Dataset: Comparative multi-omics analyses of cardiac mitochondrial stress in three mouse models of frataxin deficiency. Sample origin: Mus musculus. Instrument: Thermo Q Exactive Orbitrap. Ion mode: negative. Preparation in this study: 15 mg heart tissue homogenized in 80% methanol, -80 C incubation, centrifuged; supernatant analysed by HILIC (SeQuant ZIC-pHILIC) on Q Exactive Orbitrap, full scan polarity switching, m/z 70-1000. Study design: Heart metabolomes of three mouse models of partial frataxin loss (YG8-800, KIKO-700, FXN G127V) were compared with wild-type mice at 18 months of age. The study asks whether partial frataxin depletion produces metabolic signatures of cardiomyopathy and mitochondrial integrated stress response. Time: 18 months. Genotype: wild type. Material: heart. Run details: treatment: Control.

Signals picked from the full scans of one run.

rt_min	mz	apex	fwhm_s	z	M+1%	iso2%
0.27	155.002	4.9e5	15	-	-	-
0.49	155.002	4.9e5	23	-	-	-
0.85	155.002	4.6e5	28	-	-	-
1.34	155.002	4.4e5	20	-	-	-
1.59	109.004	7.6e6	32	-	-	-
1.63	155.002	4.1e5	15	-	-	-
1.86	434.266	8.7e5	10	1	25	4
1.86	374.245	8.0e5	10	1	22	3
1.88	155.002	4.0e5	5	-	-	-
1.90	265.148	4.1e5	9	1	12	-
1.90	311.169	3.2e5	12	1	21	6
1.92	297.153	3.8e5	10	1	18	5
1.97	155.002	3.8e5	5	-	-	-
2.01	283.264	6.6e5	22	1	21	-
2.03	155.002	4.1e5	25	-	-	-
2.03	346.260	3.4e5	12	1	19	-
2.05	146.987	1.4e6	5	1	3	-
2.07	184.984	4.6e5	7	-	-	-
2.09	168.989	1.0e8	7	1	3	-
2.09	426.965	8.6e6	5	1	9	1
2.09	274.980	1.0e6	10	1	6	-
2.09	448.947	4.5e5	5	-	-	-
2.09	254.967	3.9e5	5	-	-	-
2.09	239.129	3.3e5	10	1	12	-
2.11	212.979	4.0e7	7	1	5	-
2.11	88.004	5.5e5	5	-	-	-
2.15	236.096	3.0e5	7	1	11	-
2.23	199.170	5.3e5	12	1	13	-
2.29	109.004	7.5e6	108	-	-	-
2.29	136.999	6.7e5	249	-	-	-
2.29	88.004	6.7e5	87	-	-	-
2.31	230.997	1.3e7	7	1	8	4
2.31	255.010	9.4e5	7	1	7	4
2.31	151.040	5.4e5	10	1	11	-
2.38	162.982	8.2e5	6	1	4	-
2.38	118.992	3.5e5	6	-	-	-
2.38	213.150	3.5e5	9	1	11	-
2.40	171.139	5.6e5	9	1	10	-
2.55	157.123	1.6e6	10	1	10	-
2.59	187.134	4.2e5	8	1	10	-
2.63	155.002	3.6e5	5	-	-	-
2.76	239.032	4.1e6	8	1	7	1
2.76	214.988	7.8e5	8	1	5	32
2.76	149.001	6.0e5	8	1	3	-
2.76	225.017	3.2e5	8	-	-	-
2.80	155.002	3.9e5	19	-	-	-
2.85	143.108	2.5e6	9	1	9	-
2.87	144.992	3.1e5	7	-	-	-
2.91	329.233	3.2e5	7	1	17	-
2.93	242.176	1.6e6	5	1	14	-
2.93	129.092	6.2e5	7	1	8	-
2.93	328.249	4.7e5	5	1	18	-
2.93	241.073	3.8e5	9	1	11	-
2.96	514.284	9.5e5	8	1	29	-
2.96	159.102	7.0e5	5	-	-	-
2.96	145.087	3.4e5	5	-	-	-
2.96	188.039	3.1e5	5	-	-	-
3.04	155.002	3.4e5	5	-	-	-
3.15	155.002	3.4e5	8	-	-	-
3.18	112.986	2.2e7	16	1	2	-
3.18	172.991	6.8e5	13	1	9	22
3.24	246.992	3.1e5	11	1	9	-
3.33	155.002	3.3e5	13	-	-	-
3.38	115.076	3.7e5	42	1	7	-
3.44	160.897	1.1e6	17	1	2	104
3.46	116.907	2.2e6	17	1	1	98
3.46	120.901	7.3e5	17	-	-	-
3.46	164.891	3.8e5	16	-	-	-
3.46	215.038	3.6e5	19	1	8	7
3.53	241.083	3.4e5	27	1	11	-
3.69	98.949	1.6e6	9	-	-	-
3.71	100.946	6.6e5	9	-	-	-
3.96	155.002	3.3e5	18	-	-	-
4.25	131.071	3.1e5	22	1	6	-
4.37	155.002	3.3e5	24	-	-	-
4.39	109.004	6.9e6	268	-	-	-
4.50	114.936	1.4e6	12	1	2	46
4.50	123.902	5.2e5	14	-	-	-
4.68	263.044	5.7e5	15	1	11	31
4.68	227.067	5.0e5	15	1	9	-
4.77	111.020	2.2e6	12	1	6	-
4.93	146.966	5.3e5	101	-	-	-
5.04	233.103	5.0e5	16	1	12	-
5.33	89.024	6.1e5	28	-	-	-
5.35	121.029	8.1e5	20	1	9	-
5.37	326.110	1.2e7	14	1	13	1
5.37	302.066	6.1e6	14	1	10	31
5.37	266.089	2.8e6	14	1	10	1
5.37	329.085	2.2e6	15	1	10	2
5.37	312.095	4.8e5	13	1	12	-
5.37	533.186	4.0e5	13	1	22	-
5.37	223.020	3.1e5	34	1	6	-
5.39	135.971	4.5e5	209	-	-	-
5.41	134.047	5.8e6	20	1	6	-
5.41	117.056	4.0e5	9	1	5	-
5.76	112.052	2.9e6	12	1	4	-
5.90	144.066	5.9e5	11	1	8	-
6.07	243.062	5.8e6	13	1	10	1
6.07	306.058	2.3e6	12	1	10	2
6.07	303.083	1.1e6	13	1	12	2
6.07	325.065	4.8e5	12	1	12	5
6.09	279.039	2.9e6	13	1	10	31
6.09	133.992	5.1e5	9	1	5	4
6.15	195.087	6.9e5	10	1	7	-
6.18	155.002	3.3e5	8	-	-	-
6.20	287.161	1.4e6	13	1	14	1
6.22	89.024	7.3e5	60	-	-	-
6.22	212.002	3.5e5	13	1	10	7
6.39	135.031	5.0e6	12	1	5	-
6.39	217.034	5.6e5	12	1	8	-
6.39	293.052	3.2e5	9	1	11	-
6.46	155.002	3.5e5	12	-	-	-
6.64	146.966	3.8e5	25	-	-	-
6.75	164.072	6.1e6	12	1	10	-
6.77	103.040	1.2e6	12	1	5	-
6.77	155.002	4.2e5	20	-	-	-
6.98	169.098	4.6e5	12	1	10	-
7.00	158.118	7.2e5	12	1	9	-
7.00	202.108	4.2e5	12	1	9	-
7.00	262.129	3.6e5	12	1	13	-
7.02	130.087	1.6e7	11	1	0	-
7.02	131.091	1.0e6	11	1	3	-
7.08	180.033	1.1e6	10	1	6	4
7.08	89.024	8.5e5	48	-	-	-
7.23	155.002	5.5e5	28	-	-	-
7.25	129.019	6.8e5	119	-	-	-
7.29	267.073	5.6e6	14	1	11	1
7.29	349.076	5.3e5	16	1	13	-
7.29	300.106	4.1e5	14	1	12	-
7.31	218.103	1.8e7	11	1	10	1
7.31	437.214	2.1e6	9	1	20	3
7.31	281.099	9.3e5	12	1	9	-
7.33	309.112	1.3e6	11	1	11	4
7.33	89.024	9.2e5	18	-	-	-
7.33	254.080	6.2e5	11	1	10	32
7.33	410.130	4.7e5	10	1	17	-
7.33	392.120	4.4e5	11	1	18	-
7.37	155.002	5.6e5	7	-	-	-
7.42	130.087	6.5e6	13	1	7	-
7.52	128.035	1.0e6	359	-	-	-
7.52	233.030	5.7e5	199	-	-	-
7.63	166.018	2.1e6	11	1	5	4
7.76	129.019	1.1e6	40	-	-	-
7.76	208.986	6.2e5	46	-	-	-
7.76	181.050	4.9e5	10	1	9	-
7.79	223.082	3.0e6	12	1	8	1
7.79	226.996	2.8e6	46	1	6	33
7.79	203.082	1.6e6	13	1	12	-
7.79	199.038	6.7e5	12	1	6	31
7.79	242.078	6.5e5	13	1	9	-
7.79	163.061	3.9e5	13	1	7	-
7.81	196.028	7.5e5	9	1	5	5
7.81	173.009	7.0e5	64	1	7	-
7.81	222.098	4.4e5	16	1	9	-
7.81	226.012	4.0e5	64	1	9	32
7.81	258.075	3.8e5	12	1	7	32
7.83	103.040	2.6e6	13	1	5	-
7.83	142.998	4.5e5	29	-	-	-
7.85	148.044	2.4e6	10	1	6	4
7.87	89.024	2.0e6	27	-	-	-
7.89	178.018	6.1e6	10	1	6	4
7.98	119.035	4.4e6	302	-	-	-
7.98	155.002	7.2e5	38	-	-	-
8.00	243.062	5.4e5	12	1	11	-
8.00	160.061	3.9e5	9	1	6	-
8.04	89.024	5.4e7	6	-	-	-
8.11	90.028	5.5e6	8	-	-	-
8.11	75.009	7.0e5	6	1	2	-
8.11	89.046	6.9e5	10	-	-	-
8.15	201.038	1.3e6	11	1	7	-
8.15	221.012	1.2e6	11	1	6	-
8.17	89.024	2.7e8	5	1	0	1
8.17	187.042	2.9e7	13	1	7	1
8.17	186.045	7.3e6	13	1	2	27
8.17	179.056	1.1e6	9	1	7	-
8.19	90.028	9.5e6	13	1	1	1
8.19	87.009	8.9e5	20	-	-	-
8.19	115.020	3.2e5	14	-	-	-
8.19	288.986	3.1e5	15	-	-	-
8.21	89.024	2.4e8	6	1	0	1
8.21	171.027	1.3e6	16	1	7	-
8.21	128.035	8.0e5	11	-	-	-
8.25	103.040	8.3e5	18	-	-	-
8.30	89.024	1.1e8	5	-	-	-
8.30	165.077	1.9e6	10	1	6	-
8.30	182.049	5.6e5	9	1	6	-
8.30	201.053	5.2e5	9	1	8	27
8.30	116.928	3.5e5	34	-	-	-
8.32	142.998	3.5e5	10	-	-	-
8.34	89.024	9.1e7	14	-	-	-
8.36	116.072	5.6e6	11	1	5	-
8.36	88.004	8.0e5	305	-	-	-
8.38	87.009	6.8e5	94	-	-	-
8.44	114.056	1.7e6	8	1	5	-
8.46	236.004	8.4e5	26	1	7	-
8.46	115.040	3.3e5	6	-	-	-
8.48	254.015	2.9e6	24	1	7	3
8.53	151.026	8.8e5	5	-	-	-
8.55	146.966	3.8e6	14	-	-	-
8.55	115.040	3.1e5	5	-	-	-
8.57	143.991	4.0e5	17	-	-	-
8.61	287.161	8.3e5	11	1	14	-
8.65	128.035	3.3e6	14	1	6	-
8.67	89.024	3.1e7	5	-	-	-
8.67	214.022	7.0e5	12	1	6	-
8.71	89.024	2.8e7	6	1	0	-
8.71	88.004	8.9e5	92	-	-	-
8.73	151.026	1.1e7	12	1	6	-
8.73	75.009	8.0e5	106	-	-	-
8.73	115.040	3.4e5	104	-	-	-
8.83	142.998	3.3e5	18	-	-	-
8.83	208.986	3.3e5	20	1	7	-
8.85	220.119	5.2e6	10	1	10	1
8.85	146.082	1.9e6	10	1	6	-
8.85	218.140	8.4e5	10	1	10	-
8.85	137.024	6.9e5	10	1	6	-
8.85	144.030	4.2e5	9	1	5	-
8.85	126.020	3.1e5	11	-	-	-
8.88	112.999	3.9e5	169	1	5	-
8.92	222.134	2.2e6	6	1	10	-
8.92	146.046	8.6e5	15	1	6	2
8.94	141.017	5.7e6	310	1	4	1
8.94	199.072	7.4e5	11	1	9	-
8.94	270.102	6.1e5	237	1	10	-
8.98	180.066	1.8e6	13	1	9	-
9.02	201.025	1.6e6	81	1	3	14
9.02	254.015	5.9e5	22	1	7	-
9.04	146.966	4.5e5	13	-	-	-
9.08	89.024	1.6e7	14	-	-	-
9.17	189.040	1.6e6	14	1	8	1
9.19	168.078	1.4e6	9	1	8	-
9.21	124.991	7.1e6	12	1	2	5
9.35	157.037	3.1e6	13	1	5	1
9.39	89.024	1.0e7	9	-	-	-
9.43	181.072	9.6e5	13	1	6	-
9.43	217.048	5.7e5	13	1	8	32
9.52	181.029	1.4e6	12	1	5	5
9.52	172.958	8.2e5	33	-	-	-
9.52	235.953	3.0e5	29	-	-	-
9.55	194.906	7.3e5	24	-	-	-
9.57	116.928	4.1e5	29	-	-	-
9.63	208.934	5.0e5	33	-	-	-
9.65	191.020	3.1e6	15	1	7	1
9.65	129.019	2.0e6	51	-	-	-
9.70	252.066	1.4e6	10	1	7	4
9.72	215.033	2.3e6	12	1	7	32
9.72	88.040	1.6e6	5	-	-	-
9.74	784.149	8.7e5	12	1	31	8
9.74	212.065	5.9e5	32	1	9	-
9.76	242.052	5.3e5	12	1	6	-
9.78	119.035	4.7e6	104	-	-	-
9.78	155.002	1.1e6	107	-	-	-
9.80	139.984	1.6e6	10	-	-	-
9.80	239.115	1.2e6	10	1	10	-
9.82	283.113	2.0e6	24	1	8	-
9.82	135.030	3.9e5	18	-	-	-
9.82	348.087	3.7e5	11	1	11	-
9.82	211.039	3.1e5	10	-	-	-
9.86	131.065	1.7e6	5	-	-	-
9.86	130.052	1.3e6	10	1	5	-
9.88	316.116	2.9e6	11	1	10	2
9.88	242.080	5.6e5	11	1	6	-
9.88	187.097	5.4e5	11	1	9	-
9.90	88.040	3.3e7	6	1	2	-
9.90	387.165	1.2e6	12	1	13	3
9.92	105.019	2.3e6	10	1	4	-
9.92	130.057	5.2e5	8	1	3	-
9.92	206.030	3.7e5	18	-	-	-
9.94	131.046	5.7e5	12	1	6	-
9.94	117.019	5.4e5	476	-	-	-
9.96	130.062	7.4e7	12	1	4	-
9.96	261.131	5.5e6	11	1	9	1
9.96	310.125	9.4e5	18	1	11	-
9.96	131.059	8.0e5	12	1	5	-
9.98	88.040	4.2e7	10	1	3	-
9.98	392.201	1.6e6	11	1	12	3
9.98	654.340	6.2e5	13	1	23	5
9.98	785.409	4.1e5	13	1	33	9
9.98	166.039	3.7e5	16	-	-	-
9.98	209.030	3.3e5	36	-	-	-
9.98	523.270	3.1e5	12	1	20	-
10.00	283.030	4.4e5	17	1	8	5
10.02	131.066	2.5e6	5	-	-	-
10.04	112.052	3.4e6	48	1	5	-
10.06	367.105	5.1e5	10	1	14	-
10.08	118.051	2.4e7	10	1	4	1
10.08	125.018	5.8e5	11	-	-	-
10.08	228.081	3.8e5	12	1	10	-
10.10	154.062	2.8e7	11	1	7	1
10.10	298.114	2.3e6	11	1	11	2
10.10	334.125	9.9e5	10	1	13	-
10.12	89.024	6.6e6	5	-	-	-
10.12	124.007	2.6e6	4	-	-	-
10.12	307.113	5.2e5	7	1	10	-
10.12	309.131	4.5e5	7	1	15	-
10.16	88.040	2.0e7	8	-	-	-
10.16	215.033	3.3e6	8	1	7	31
10.16	179.056	1.1e6	35	1	6	-
10.16	147.030	1.1e6	64	-	-	-
10.16	128.035	1.0e6	12	-	-	-
10.16	87.009	5.6e5	28	-	-	-
10.16	96.970	3.2e5	13	-	-	-
10.18	277.059	3.8e5	6	-	-	-
10.18	126.031	3.8e5	77	-	-	-
10.18	172.958	3.5e5	8	-	-	-
10.18	242.052	3.5e5	8	-	-	-
10.20	279.077	4.5e5	8	1	11	-
10.20	226.996	4.4e5	11	1	8	30
10.20	208.934	3.6e5	7	-	-	-
10.22	89.024	6.8e6	27	-	-	-
10.22	117.019	5.7e5	14	1	6	-
10.22	304.071	5.5e5	8	1	8	-
10.22	170.997	3.3e5	15	-	-	-
10.24	297.972	7.6e5	7	-	-	-
10.26	287.052	3.6e5	11	1	11	-
10.26	126.011	3.5e5	6	-	-	-
10.28	245.043	4.3e6	10	1	6	2
10.30	79.957	7.2e5	6	-	-	-
10.32	108.012	7.8e5	10	-	-	-
10.38	292.036	8.3e5	15	1	9	6
10.38	124.042	6.2e5	6	-	-	-
10.40	79.957	2.5e6	6	-	-	-
10.40	123.970	1.0e6	9	-	-	-
10.42	124.010	4.3e6	11	1	2	3
10.42	124.013	2.7e6	7	1	3	5
10.42	124.014	9.8e5	12	-	-	-
10.42	167.021	7.7e5	15	-	-	-
10.42	165.040	7.1e5	21	-	-	-
10.42	206.010	4.5e5	23	-	-	-
10.44	128.035	1.3e6	9	-	-	-
10.44	874.094	1.1e6	11	1	36	44
10.44	88.004	7.9e5	15	-	-	-
10.46	124.007	4.8e8	12	1	0	5
10.46	249.022	7.1e7	9	1	4	9
10.46	125.010	1.2e7	12	-	-	-
10.46	499.051	8.7e6	9	1	10	14
10.46	135.030	6.3e6	14	1	5	-
10.46	125.007	3.4e6	12	1	4	14
10.46	79.957	2.9e6	5	-	-	-
10.46	624.065	2.7e6	9	1	15	21
10.46	749.080	1.9e6	9	1	17	25
10.46	374.036	8.2e5	9	1	4	14
10.46	999.109	5.2e5	13	-	-	-
10.48	250.020	5.2e5	11	-	-	-
10.48	145.054	3.2e5	11	-	-	-
10.50	125.004	1.6e6	12	1	9	-
10.50	124.001	1.2e6	13	-	-	-
10.50	119.976	4.8e5	7	-	-	-
10.52	145.055	7.6e5	7	-	-	-
10.52	124.018	3.3e5	15	-	-	-
10.54	127.051	3.4e6	6	1	6	-
10.56	145.062	1.3e8	9	1	0	1
10.56	270.076	1.8e6	11	1	9	4
10.56	124.044	5.3e5	4	-	-	-
10.56	112.986	3.9e5	5	-	-	-
10.58	146.065	7.2e6	9	1	2	1
10.58	179.056	1.3e6	8	1	6	-
10.58	147.030	9.8e5	18	-	-	-
10.58	146.059	9.8e5	11	-	-	-
10.58	291.131	9.3e5	8	1	12	-
10.58	125.035	3.5e5	11	-	-	-
10.60	119.035	5.2e6	485	-	-	-
10.60	128.035	3.8e6	14	1	6	1
10.60	116.072	4.2e5	72	-	-	-
10.60	163.025	3.5e5	37	-	-	-
10.60	227.065	3.2e5	10	-	-	-
10.62	292.058	4.5e5	11	1	7	-
10.62	403.555	4.2e5	13	2	37	-
10.62	256.050	3.7e5	8	-	-	-
10.64	507.089	1.5e6	8	1	18	12
10.64	271.004	1.4e6	11	1	5	9
10.66	382.075	2.9e6	10	1	12	8
10.66	155.002	1.3e6	145	-	-	-
10.70	154.062	5.0e5	28	-	-	-
10.70	297.972	4.6e5	9	-	-	-
10.72	468.139	5.5e5	11	1	18	-
10.72	181.966	3.6e5	10	-	-	-
10.72	343.124	3.0e5	10	1	16	-
10.74	110.976	8.2e5	10	-	-	-
10.74	308.099	3.6e5	13	1	14	-
10.74	307.115	3.6e5	26	1	14	-
10.74	80.965	3.3e5	11	-	-	-
10.76	166.029	5.2e5	12	-	-	-
10.78	132.049	3.7e5	13	-	-	-
10.78	294.993	3.0e5	13	-	-	-
10.80	572.080	9.5e5	9	1	18	-
10.80	226.996	8.2e5	21	1	7	32
10.80	787.116	3.7e5	12	1	30	11
10.80	170.997	3.7e5	37	-	-	-
10.80	242.034	3.7e5	9	-	-	-
10.82	173.009	6.1e5	23	1	6	-
10.82	126.020	3.3e5	29	-	-	-
10.82	136.892	3.2e5	22	-	-	-
10.84	131.046	9.1e6	12	-	-	-
10.84	179.056	1.5e6	8	1	7	-
10.84	379.101	1.4e6	12	1	12	32
10.84	113.036	7.0e5	15	-	-	-
10.84	143.046	3.1e5	23	-	-	-
10.86	662.102	5.5e6	12	1	25	6
10.86	129.019	2.9e6	24	1	6	-
